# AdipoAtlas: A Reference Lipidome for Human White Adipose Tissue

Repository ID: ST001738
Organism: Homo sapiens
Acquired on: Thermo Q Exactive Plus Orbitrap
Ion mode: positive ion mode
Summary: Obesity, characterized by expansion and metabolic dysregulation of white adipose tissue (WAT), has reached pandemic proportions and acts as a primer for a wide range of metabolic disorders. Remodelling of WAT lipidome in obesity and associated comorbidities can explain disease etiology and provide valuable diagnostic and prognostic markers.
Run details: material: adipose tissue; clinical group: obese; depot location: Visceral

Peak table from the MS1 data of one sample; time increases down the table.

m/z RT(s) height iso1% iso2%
161.082 309 1.4e6 - -
216.086 310 1.8e6 - -
165.051 311 3.5e6 - -
199.999 311 3.1e6 - -
167.129 311 1.7e6 - -
202.994 311 1.7e6 - -
222.055 311 1.3e6 - -
222.005 311 1.2e6 - -
194.140 311 1.1e6 - -
465.286 311 8.5e5 34 -
235.012 311 7.9e5 - -
155.129 311 7.7e5 - -
741.479 311 7.7e5 117 -
201.017 311 7.6e5 - -
183.124 311 6.0e5 - -
167.049 311 5.6e5 - -
733.482 311 5.3e5 63 -
170.129 311 5.3e5 - -
333.213 311 4.9e5 - -
423.275 312 1.3e6 53 -
719.466 312 1.0e6 76 -
219.135 312 6.7e5 - -
233.151 312 6.0e5 - -
161.082 312 2.7e6 9 3
179.093 312 1.8e6 - -
175.098 312 1.7e6 11 -
173.082 312 8.2e5 - -
166.098 312 7.3e5 - -
200.093 312 7.3e5 - -
177.077 312 7.2e5 - -
191.093 312 5.6e5 - -
160.087 312 5.5e5 17 43
187.098 312 5.3e5 - -
165.051 315 3.6e6 12 13
199.999 315 3.2e6 4 21
175.985 315 2.5e6 - -
183.062 315 2.2e6 12 13
423.275 315 1.8e6 43 -
202.994 315 1.6e6 - -
176.093 315 1.4e6 - -
176.023 315 1.0e6 - -
177.981 315 1.0e6 - -
164.093 315 8.0e5 - -
201.072 315 7.9e5 - -
321.290 315 7.5e5 - -
193.109 315 6.4e5 - -
203.996 315 6.2e5 - -
161.968 315 5.7e5 - -
298.347 315 5.3e5 - -
320.958 315 5.1e5 - -
177.114 316 1.8e6 8 -
154.098 316 1.3e6 7 -
155.093 316 7.4e5 - -
216.124 316 7.3e5 - -
220.119 318 5.2e5 - -
192.124 318 2.6e6 10 -
465.286 318 2.1e6 45 -
190.109 318 2.0e6 - -
167.093 318 1.6e6 - -
169.108 318 1.3e6 - -
180.124 318 1.1e6 - -
719.466 318 1.0e6 74 -
206.140 318 1.0e6 - -
741.479 318 9.4e5 71 -
152.118 318 9.0e5 - -
231.135 318 8.8e5 14 -
158.154 318 8.5e5 - -
217.050 318 8.0e5 - -
208.119 318 7.2e5 - -
218.140 318 6.6e5 - -
297.991 318 6.6e5 - -
169.145 318 5.4e5 - -
166.109 318 5.3e5 - -
184.108 318 5.3e5 - -
184.145 318 5.3e5 - -
181.145 318 5.2e5 - -
165.114 319 3.6e6 - -
178.109 319 2.2e6 9 -
167.129 319 1.9e6 8 -
186.995 319 1.9e6 - -
158.973 319 1.6e6 5 14
204.125 319 1.3e6 12 -
176.093 319 1.3e6 - -
179.129 319 1.2e6 - -
158.093 319 1.2e6 - -
194.140 319 1.1e6 - -
193.986 319 1.0e6 - -
155.129 319 9.5e5 - -
222.005 319 9.0e5 - -
219.135 319 8.0e5 - -
235.012 319 7.8e5 - -
233.151 319 7.2e5 - -
201.017 319 6.8e5 - -
206.104 319 6.7e5 - -
229.120 319 6.4e5 - -
170.129 319 5.9e5 - -
183.124 319 5.9e5 - -
191.129 319 5.8e5 - -
156.113 319 5.5e5 - -
164.921 319 1.5e6 - -
